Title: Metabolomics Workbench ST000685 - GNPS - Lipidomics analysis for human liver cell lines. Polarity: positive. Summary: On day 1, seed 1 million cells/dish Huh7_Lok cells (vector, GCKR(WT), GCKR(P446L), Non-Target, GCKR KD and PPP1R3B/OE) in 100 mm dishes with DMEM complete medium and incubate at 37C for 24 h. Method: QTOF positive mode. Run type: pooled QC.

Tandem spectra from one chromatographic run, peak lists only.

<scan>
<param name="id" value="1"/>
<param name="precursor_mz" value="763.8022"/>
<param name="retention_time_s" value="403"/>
<mz>124.9994 184.0729 185.0759 186.0774 187.0800 761.1398</mz>
<relInt>35 999 541 415 60 60</relInt>
</scan>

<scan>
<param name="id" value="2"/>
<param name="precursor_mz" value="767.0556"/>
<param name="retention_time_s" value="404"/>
<mz>184.0711 185.0748 186.0758 339.2877 340.2943 479.3320 578.5191 625.5175 626.5230 708.5192 767.0551</mz>
<relInt>121 65 60 68 42 20 39 330 999 20 138</relInt>
</scan>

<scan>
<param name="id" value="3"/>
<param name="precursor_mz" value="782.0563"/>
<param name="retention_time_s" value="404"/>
<mz>146.9815 184.0729 577.5187 599.5014 641.5405 723.4948 780.0449 782.0602</mz>
<relInt>132 80 250 707 47 999 39 23</relInt>
</scan>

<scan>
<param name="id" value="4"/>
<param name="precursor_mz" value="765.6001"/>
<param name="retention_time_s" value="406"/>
<mz>184.0725 185.0754 186.0777 187.0805 188.0809 579.5326 580.5406 624.5038 625.5205 722.4828 762.5948 765.6014</mz>
<relInt>135 82 90 28 11 8 43 32 20 11 14 999</relInt>
</scan>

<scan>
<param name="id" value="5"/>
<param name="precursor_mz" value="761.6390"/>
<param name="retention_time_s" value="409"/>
<mz>86.0978 125.0003 184.0736 185.0761 759.1390</mz>
<relInt>25 58 999 408 84</relInt>
</scan>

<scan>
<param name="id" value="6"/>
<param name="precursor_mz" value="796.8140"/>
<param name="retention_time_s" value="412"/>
<mz>170.0571 184.0733 339.2878 457.2051 475.2184 504.3440 603.5424 607.5682 613.5167 625.5330 627.5362 628.5374 634.4053 652.5405 653.5439 654.5457 655.5545 656.5624 683.3118 684.3135 737.5067 763.4548 764.4614 779.5911 784.5822 786.6035 787.6116 788.6119 789.6196 794.0460</mz>
<relInt>23 282 42 82 34 102 27 450 51 30 301 41 21 49 308 219 999 20 33 24 110 58 24 23 48 163 116 96 40 22</relInt>
</scan>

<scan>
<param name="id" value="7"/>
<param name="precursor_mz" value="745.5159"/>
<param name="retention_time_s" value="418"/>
<mz>265.2536 603.5361 604.5390</mz>
<relInt>26 199 999</relInt>
</scan>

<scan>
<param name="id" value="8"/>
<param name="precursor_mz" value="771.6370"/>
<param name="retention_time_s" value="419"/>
<mz>184.0735 341.3052 342.3093 343.3120 344.3154 628.5386 629.5419 630.5453</mz>
<relInt>26 29 60 48 21 230 190 999</relInt>
</scan>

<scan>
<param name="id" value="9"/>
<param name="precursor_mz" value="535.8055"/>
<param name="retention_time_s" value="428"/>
<mz>252.2684 253.2715 264.2688 265.2723 270.2780 271.2824 282.2792 283.2828 505.5174 517.5180 533.8107</mz>
<relInt>120 115 946 999 29 25 168 176 82 234 21</relInt>
</scan>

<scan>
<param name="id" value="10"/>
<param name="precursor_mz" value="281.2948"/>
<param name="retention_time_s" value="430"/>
<mz>57.0713 58.0787 65.0407 94.0353 97.0783 121.0274 122.0314 123.0334 149.0225 150.0257 151.0273 153.1079 167.1562 181.1673 205.0955 206.0896 207.0914 281.2945</mz>
<relInt>10 10 16 15 20 24 22 12 255 383 462 11 11 17 18 20 62 999</relInt>
</scan>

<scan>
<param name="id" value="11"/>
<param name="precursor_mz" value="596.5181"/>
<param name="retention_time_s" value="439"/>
<mz>135.1137 149.1320 256.2632 284.2965 285.2396 297.2407 299.2563 311.2568 312.3295 313.2807 325.2739 337.2732 339.2905 340.2897 561.4864 578.5887 579.5063 596.5239</mz>
<relInt>25 31 21 63 27 235 224 279 24 33 324 116 321 25 999 565 95 486</relInt>
</scan>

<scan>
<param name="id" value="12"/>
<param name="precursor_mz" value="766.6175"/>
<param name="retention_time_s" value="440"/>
<mz>125.0005 184.0734 185.0761 186.0777 187.0817 339.2899 577.5144 579.5351 611.5418 625.5208 723.5009 762.6088 764.1405 766.6140</mz>
<relInt>9 198 65 64 13 19 5 11 11 160 6 32 5 999</relInt>
</scan>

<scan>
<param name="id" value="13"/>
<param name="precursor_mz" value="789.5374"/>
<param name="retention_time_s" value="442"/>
<mz>86.0972 124.9997 184.0727 185.0749 524.3712 525.3749 787.0784</mz>
<relInt>35 71 999 438 25 34 149</relInt>
</scan>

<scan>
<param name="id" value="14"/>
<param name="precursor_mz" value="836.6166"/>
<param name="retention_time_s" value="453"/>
<mz>146.9813 631.5666 653.5490 777.5421 833.9175 836.6164</mz>
<relInt>15 27 106 150 6 999</relInt>
</scan>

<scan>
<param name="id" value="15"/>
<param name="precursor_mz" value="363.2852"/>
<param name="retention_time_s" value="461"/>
<mz>67.0565 69.0701 91.0536 93.0691 95.0866 102.0985 107.0845 121.1005 129.0571 135.1137 145.1019 149.0246 161.1298 173.1324 175.1485 205.1928 271.2325 271.2403 363.2891</mz>
<relInt>24 33 28 43 48 30 61 58 45 23 24 24 25 39 26 78 33 49 999</relInt>
</scan>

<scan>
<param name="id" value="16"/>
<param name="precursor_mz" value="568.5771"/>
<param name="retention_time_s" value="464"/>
<mz>281.2949 282.2786 282.2974 283.2819 284.2866 285.2871 299.3048 300.3095 301.3116 302.3121 309.3268 310.3113 310.3279 311.3135 311.3323 312.3163 313.3195 327.3397 328.3403 329.3446 330.3449 550.5578 566.7582 568.5770</mz>
<relInt>18 27 48 104 124 34 14 39 34 19 13 28 29 100 38 116 44 16 36 44 20 40 5 999</relInt>
</scan>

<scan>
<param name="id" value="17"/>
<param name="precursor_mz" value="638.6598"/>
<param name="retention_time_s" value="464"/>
<mz>74.0970 246.2296 265.2470 283.2626 311.2626 311.2949 312.2635 313.2611 337.2752 338.2785 339.2875 340.2929 341.2958 366.3098 367.3136 565.5691 601.5222 602.5292 603.5279 620.6051 621.5374 638.6569</mz>
<relInt>47 23 22 86 25 81 41 20 72 147 346 470 323 26 35 85 31 30 999 31 155 209</relInt>
</scan>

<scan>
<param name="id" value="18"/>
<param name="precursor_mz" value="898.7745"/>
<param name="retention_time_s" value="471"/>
<mz>86.0973 198.0891 603.5401 612.6132 630.6239 650.4922 652.6020 713.6460 776.5947 813.6291 827.7017 835.6718 838.6796 840.6441 898.7770</mz>
<relInt>52 27 9 14 7 6 173 11 168 5 41 87 8 7 999</relInt>
</scan>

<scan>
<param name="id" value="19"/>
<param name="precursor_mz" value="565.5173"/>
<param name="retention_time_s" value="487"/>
<mz>57.0736 71.0882 95.0867 109.1024 239.2364 253.2527 281.2951 282.2794 299.3062 309.3268 310.3111 327.3376 494.5663 547.5563 563.6924 563.7755 565.5218</mz>
<relInt>7 7 10 10 10 12 93 245 93 76 309 91 8 16 8 8 999</relInt>
</scan>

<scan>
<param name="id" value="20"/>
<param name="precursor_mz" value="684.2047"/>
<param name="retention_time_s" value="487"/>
<mz>147.0653 207.0319 221.0840 267.0012 281.0495 285.0106 295.1041 324.9870 341.0185 345.1768 346.1757 355.0701 359.0314 371.1014 397.3646 398.3714 400.9863 429.0887 475.0057 489.0612 537.4797 626.5556 648.6365 666.6293 682.3149 682.3776 684.2050</mz>
<relInt>10 13 41 22 29 10 24 9 145 6 6 104 27 6 19 12 14 226 7 14 8 6 5 7 8 11 999</relInt>
</scan>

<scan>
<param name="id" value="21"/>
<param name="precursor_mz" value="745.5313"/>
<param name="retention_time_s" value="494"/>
<mz>321.2095 339.2196 347.2265 365.2360 373.2415 403.2516 421.2657 603.5365 604.5410 625.4813 685.5102</mz>
<relInt>192 56 610 92 39 156 24 23 249 22 999</relInt>
</scan>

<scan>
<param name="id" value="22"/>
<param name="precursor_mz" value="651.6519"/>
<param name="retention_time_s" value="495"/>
<mz>59.0622 309.3281 310.3091 327.3379 591.3713 593.5980 633.5714 633.6315 634.6507 651.6505</mz>
<relInt>152 6 13 6 7 42 6 29 6 999</relInt>
</scan>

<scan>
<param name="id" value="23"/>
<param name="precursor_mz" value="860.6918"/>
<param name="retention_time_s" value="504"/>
<mz>184.0723 654.6183 677.5429 778.6121 801.5731 837.6868 842.6818 860.6987</mz>
<relInt>9 147 29 117 18 56 5 999</relInt>
</scan>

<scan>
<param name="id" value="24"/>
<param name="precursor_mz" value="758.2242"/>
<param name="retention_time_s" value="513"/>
<mz>147.0646 149.0438 184.0726 207.0310 221.0832 225.0426 239.0936 266.9983 281.0506 295.1034 299.0612 326.9653 341.0174 355.0694 359.0293 369.1223 415.0369 429.0891 474.9997 503.1078 741.1951 755.7850 758.2238</mz>
<relInt>18 8 27 12 40 6 6 9 198 11 43 14 78 64 17 6 72 115 8 172 7 5 999</relInt>
</scan>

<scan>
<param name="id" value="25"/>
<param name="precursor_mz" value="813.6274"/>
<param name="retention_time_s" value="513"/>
<mz>124.9996 184.0725 185.0757 531.3657 606.5467 628.5361 671.5612 753.5471 795.6691 797.6309 813.6224</mz>
<relInt>13 574 15 35 12 27 15 16 30 17 999</relInt>
</scan>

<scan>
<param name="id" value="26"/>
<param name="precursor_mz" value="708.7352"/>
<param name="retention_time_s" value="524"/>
<mz>59.0622 88.1136 135.1116 184.0721 612.7590 621.6296 631.5302 690.6919 691.5861 708.7358</mz>
<relInt>37 177 30 24 65 65 87 69 23 999</relInt>
</scan>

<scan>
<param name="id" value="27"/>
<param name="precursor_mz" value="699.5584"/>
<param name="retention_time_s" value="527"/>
<mz>253.2547 391.2901 395.3262 579.5375 601.5182 681.6645 697.2321 697.3178 699.5607</mz>
<relInt>5 6 6 72 119 10 8 8 999</relInt>
</scan>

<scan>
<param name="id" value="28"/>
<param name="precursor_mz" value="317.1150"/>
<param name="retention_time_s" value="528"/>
<mz>55.0573 67.0531 88.1131 93.0694 98.9766 135.1136 145.1002 173.1315 214.9496 256.9647 257.2517 274.9763 298.8858 299.2690 317.1156</mz>
<relInt>60 26 38 47 72 78 19 21 71 628 39 200 56 167 999</relInt>
</scan>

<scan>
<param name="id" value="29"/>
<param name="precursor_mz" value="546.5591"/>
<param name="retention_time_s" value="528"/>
<mz>133.0867 165.0933 247.2089 282.2799 293.2689 300.9095 321.3038 322.3144 459.2196 528.4904 529.3776 544.6857 546.5599</mz>
<relInt>6 5 8 9 12 7 11 9 9 10 31 10 999</relInt>
</scan>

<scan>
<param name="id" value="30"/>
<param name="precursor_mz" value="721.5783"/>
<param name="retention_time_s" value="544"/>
<mz>184.0740 347.2906 396.3524 397.2741 423.3813 451.2180 580.5465 686.6180 704.6312 721.5788</mz>
<relInt>6 13 6 120 10 11 13 70 9 999</relInt>
</scan>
